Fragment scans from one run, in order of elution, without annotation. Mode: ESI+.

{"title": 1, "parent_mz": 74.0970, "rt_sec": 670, "msms": [[56.050, 0.16], [57.034, 0.01], [58.066, 0.01], [59.074, 0.01], [74.097, 1.00]]}

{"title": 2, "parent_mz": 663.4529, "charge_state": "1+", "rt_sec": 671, "msms": [[57.071, 0.44], [91.054, 0.06], [147.117, 0.06], [153.070, 0.03], [233.036, 0.06], [251.046, 0.15], [307.109, 0.02], [327.077, 1.00], [383.140, 0.67], [439.203, 0.81], [495.265, 0.60], [551.329, 0.72], [607.391, 0.59], [663.452, 0.14]]}

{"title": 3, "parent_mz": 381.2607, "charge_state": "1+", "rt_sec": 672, "msms": [[65.004, 0.01], [73.095, 0.01], [171.063, 0.24], [173.079, 0.03], [184.172, 0.02], [281.336, 0.02], [381.261, 1.00]]}

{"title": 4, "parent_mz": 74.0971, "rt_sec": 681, "msms": [[56.050, 0.15], [57.034, 0.01], [58.066, 0.01], [59.074, 0.01], [74.097, 1.00]]}

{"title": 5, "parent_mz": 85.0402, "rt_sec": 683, "msms": [[56.050, 0.05], [57.046, 0.09], [58.066, 0.82], [68.050, 1.00], [85.040, 0.99]]}

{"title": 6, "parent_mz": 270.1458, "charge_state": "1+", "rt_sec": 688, "msms": [[57.071, 0.11], [72.980, 0.09], [81.045, 0.11], [89.060, 0.09], [91.089, 0.07], [107.061, 0.11], [108.056, 0.10], [110.072, 0.13], [124.087, 0.10], [136.087, 0.11], [147.066, 0.13], [149.082, 0.13], [151.098, 0.07], [177.114, 0.11], [187.098, 0.11], [189.815, 0.07], [190.109, 0.15], [202.109, 0.10], [228.124, 0.18], [229.236, 0.16], [243.136, 0.09], [270.146, 1.00]]}

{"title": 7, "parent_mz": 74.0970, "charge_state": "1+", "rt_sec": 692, "msms": [[56.050, 0.15], [57.034, 0.01], [58.066, 0.01], [59.074, 0.01], [74.097, 1.00]]}

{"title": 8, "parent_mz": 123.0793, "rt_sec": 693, "msms": [[54.035, 0.02], [81.045, 0.04], [82.053, 1.00], [95.050, 0.08], [123.079, 0.13]]}

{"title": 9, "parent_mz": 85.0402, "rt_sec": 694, "msms": [[56.050, 0.05], [57.045, 0.08], [58.066, 0.74], [68.050, 1.00], [85.040, 0.80]]}

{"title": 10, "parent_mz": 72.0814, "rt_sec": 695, "msms": [[53.039, 0.01], [54.035, 0.01], [55.019, 0.06], [55.055, 0.22], [56.050, 0.02], [57.058, 0.09], [70.066, 0.01], [72.081, 1.00]]}

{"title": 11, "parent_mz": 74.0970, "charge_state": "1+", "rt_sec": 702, "msms": [[56.050, 0.13], [57.034, 0.01], [58.066, 0.01], [59.074, 0.01], [74.097, 1.00]]}

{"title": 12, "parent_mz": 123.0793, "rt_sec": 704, "msms": [[54.035, 0.03], [80.050, 0.02], [81.045, 0.05], [82.053, 1.00], [95.049, 0.09], [95.061, 0.02], [96.056, 0.02], [96.064, 0.02], [96.081, 0.03], [106.065, 0.03]]}

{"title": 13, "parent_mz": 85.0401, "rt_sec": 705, "msms": [[56.050, 0.07], [57.045, 0.08], [58.066, 0.67], [68.050, 1.00], [85.040, 0.95]]}

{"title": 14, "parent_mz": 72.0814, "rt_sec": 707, "msms": [[53.039, 0.01], [54.035, 0.01], [55.019, 0.07], [55.055, 0.23], [56.050, 0.02], [57.058, 0.10], [70.066, 0.01], [72.081, 1.00]]}

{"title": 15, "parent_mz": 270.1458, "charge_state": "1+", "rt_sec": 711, "msms": [[56.050, 0.07], [67.030, 0.09], [83.061, 0.07], [95.061, 0.11], [107.060, 0.07], [122.072, 0.07], [123.067, 0.09], [134.071, 0.12], [136.087, 0.09], [147.067, 0.10], [149.082, 0.17], [161.082, 0.07], [163.098, 0.08], [173.082, 0.14], [187.097, 0.10], [188.093, 0.11], [190.108, 0.09], [200.093, 0.08], [229.120, 0.17], [229.234, 0.12], [243.135, 0.11], [270.147, 1.00]]}

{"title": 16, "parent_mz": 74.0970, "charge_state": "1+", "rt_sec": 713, "msms": [[56.050, 0.13], [57.034, 0.01], [58.066, 0.01], [59.074, 0.01], [74.097, 1.00]]}

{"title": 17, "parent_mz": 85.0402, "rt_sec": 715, "msms": [[56.050, 0.05], [57.045, 0.03], [58.066, 0.87], [68.050, 1.00], [85.040, 0.81]]}

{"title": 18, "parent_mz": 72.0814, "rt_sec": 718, "msms": [[53.039, 0.01], [54.035, 0.01], [55.019, 0.06], [55.055, 0.23], [56.050, 0.02], [57.058, 0.10], [70.066, 0.01], [72.081, 1.00]]}

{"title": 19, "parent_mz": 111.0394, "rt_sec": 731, "msms": [[79.000, 0.08], [87.005, 0.02], [88.005, 1.00], [97.010, 0.61], [100.012, 0.05], [106.015, 0.02]]}

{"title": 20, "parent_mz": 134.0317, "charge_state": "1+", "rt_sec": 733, "msms": [[51.941, 0.83], [66.034, 0.48], [72.081, 0.84], [72.981, 0.43], [74.024, 1.00], [79.055, 0.62], [88.040, 0.50], [89.115, 0.37], [90.092, 0.83], [92.950, 0.88], [93.045, 0.66], [94.118, 0.42], [106.066, 0.93]]}

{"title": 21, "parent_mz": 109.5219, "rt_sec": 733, "msms": [[72.938, 0.05], [77.999, 0.13], [86.007, 0.03], [87.004, 1.00], [90.948, 0.02], [96.010, 0.12], [98.014, 0.02]]}

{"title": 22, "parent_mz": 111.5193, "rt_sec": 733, "msms": [[56.966, 0.03], [77.013, 0.02], [88.005, 1.00], [89.002, 0.62], [97.010, 0.58], [98.008, 0.29], [100.012, 0.12], [106.015, 0.02], [107.013, 0.03]]}

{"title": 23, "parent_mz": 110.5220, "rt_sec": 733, "msms": [[72.938, 0.07], [77.999, 0.12], [79.000, 0.03], [87.004, 1.00], [88.005, 0.95], [90.948, 0.03], [96.010, 0.09], [97.010, 0.51], [99.014, 0.07], [106.015, 0.02]]}

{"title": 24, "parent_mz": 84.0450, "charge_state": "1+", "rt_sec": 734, "msms": [[56.050, 0.20], [84.045, 1.00]]}

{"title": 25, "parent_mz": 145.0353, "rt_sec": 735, "msms": [[60.987, 0.06], [62.930, 0.34], [78.998, 0.06], [97.008, 0.12], [103.956, 0.12], [104.009, 0.04], [121.966, 0.87], [122.019, 1.00], [140.030, 0.07], [145.035, 0.19]]}

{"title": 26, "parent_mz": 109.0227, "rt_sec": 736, "msms": [[65.993, 0.04], [67.055, 0.06], [70.942, 0.05], [71.941, 0.09], [74.998, 0.19], [77.002, 0.17], [81.070, 0.04], [84.003, 0.04], [86.007, 1.00], [88.953, 0.05], [89.009, 0.04], [95.012, 0.12], [98.014, 0.38], [109.022, 0.05]]}

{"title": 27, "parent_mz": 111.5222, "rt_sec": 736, "msms": [[56.965, 0.03], [68.008, 0.02], [77.013, 0.02], [79.000, 0.03], [88.005, 1.00], [89.002, 0.56], [97.010, 0.62], [98.008, 0.31], [100.011, 0.15]]}

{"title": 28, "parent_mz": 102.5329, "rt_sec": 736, "msms": [[56.966, 1.00], [70.013, 0.07], [79.018, 0.50], [81.870, 0.03], [88.024, 0.14]]}

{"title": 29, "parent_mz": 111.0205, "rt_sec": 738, "msms": [[78.999, 0.02], [87.004, 0.02], [88.005, 1.00], [97.010, 0.50], [111.021, 0.02]]}

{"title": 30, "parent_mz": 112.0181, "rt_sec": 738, "msms": [[70.958, 0.07], [71.058, 0.03], [77.013, 0.03], [79.997, 0.05], [88.004, 0.06], [88.969, 0.02], [89.002, 1.00], [98.008, 0.53], [100.012, 0.04], [107.013, 0.03], [112.018, 0.04]]}

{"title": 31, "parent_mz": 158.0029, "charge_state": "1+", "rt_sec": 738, "msms": [[60.987, 0.03], [74.938, 0.02], [75.936, 0.03], [78.998, 0.28], [97.008, 0.72], [102.013, 0.03], [106.992, 0.67], [112.112, 0.03], [115.964, 0.02], [116.961, 0.03], [120.024, 0.10], [125.003, 1.00], [130.008, 0.18], [134.972, 0.03], [148.018, 0.17], [158.003, 0.04]]}

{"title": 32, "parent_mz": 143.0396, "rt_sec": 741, "msms": [[60.987, 0.08], [78.998, 0.18], [97.008, 0.35], [101.950, 0.03], [102.013, 0.12], [118.968, 0.10], [120.024, 1.00], [138.034, 0.48]]}

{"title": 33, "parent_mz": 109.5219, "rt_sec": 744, "msms": [[72.938, 0.04], [77.999, 0.11], [86.007, 0.04], [87.004, 1.00], [96.010, 0.11]]}

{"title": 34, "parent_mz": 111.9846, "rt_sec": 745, "msms": [[55.935, 0.03], [70.942, 0.10], [70.958, 0.17], [77.013, 0.03], [79.997, 0.05], [88.005, 0.08], [88.953, 0.03], [88.969, 0.03], [89.002, 1.00], [97.010, 0.05], [98.008, 0.62], [100.011, 0.03], [101.012, 0.03], [107.013, 0.03]]}

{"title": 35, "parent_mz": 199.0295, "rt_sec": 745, "msms": [[53.940, 0.10], [55.935, 0.07], [72.938, 0.08], [74.097, 0.07], [78.998, 0.15], [88.953, 0.04], [97.008, 0.36], [106.992, 0.60], [113.964, 0.11], [125.003, 1.00], [126.956, 0.09], [127.959, 0.05], [128.951, 0.09], [129.979, 0.05], [130.008, 0.10], [131.974, 0.04], [133.950, 0.05], [144.966, 0.05], [146.961, 0.05], [148.018, 0.11], [158.003, 0.54], [176.013, 0.22]]}

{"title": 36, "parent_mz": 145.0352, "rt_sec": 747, "msms": [[60.987, 0.05], [62.930, 0.33], [78.998, 0.07], [97.008, 0.10], [103.956, 0.12], [104.009, 0.04], [121.966, 0.88], [122.019, 1.00], [140.030, 0.05], [145.035, 0.10]]}

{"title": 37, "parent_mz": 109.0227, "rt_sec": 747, "msms": [[67.055, 0.03], [70.942, 0.04], [71.941, 0.04], [74.998, 0.08], [77.002, 0.14], [86.007, 1.00], [88.953, 0.03], [95.012, 0.14], [98.014, 0.10]]}

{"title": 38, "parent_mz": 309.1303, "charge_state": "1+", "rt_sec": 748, "msms": [[55.935, 0.01], [59.931, 0.14], [72.938, 0.01], [84.960, 0.07], [93.950, 0.01], [113.964, 0.02], [115.865, 0.02], [184.884, 0.03], [199.871, 0.04], [201.886, 0.05], [202.895, 0.01], [208.881, 0.01], [219.896, 0.02], [227.867, 0.01], [232.886, 0.01], [255.860, 0.01], [257.876, 0.15], [262.879, 0.01], [280.893, 0.04], [285.871, 0.10], [309.130, 1.00]]}

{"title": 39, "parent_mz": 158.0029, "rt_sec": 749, "msms": [[55.935, 0.03], [60.987, 0.02], [75.936, 0.02], [78.998, 0.24], [97.008, 0.67], [106.992, 0.63], [116.962, 0.02], [120.024, 0.05], [125.003, 1.00], [130.008, 0.09], [148.018, 0.10], [158.003, 0.03]]}

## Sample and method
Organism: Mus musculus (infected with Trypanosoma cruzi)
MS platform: Q Exactive
Sample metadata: treatment: vehicle; health: acute Chagas disease; extract: methanol (100%); material: blood plasma; method: polar C18, positive mode, Q Exactive; latitude and longitude as deposited: 35.19 N, 97.44 W
Data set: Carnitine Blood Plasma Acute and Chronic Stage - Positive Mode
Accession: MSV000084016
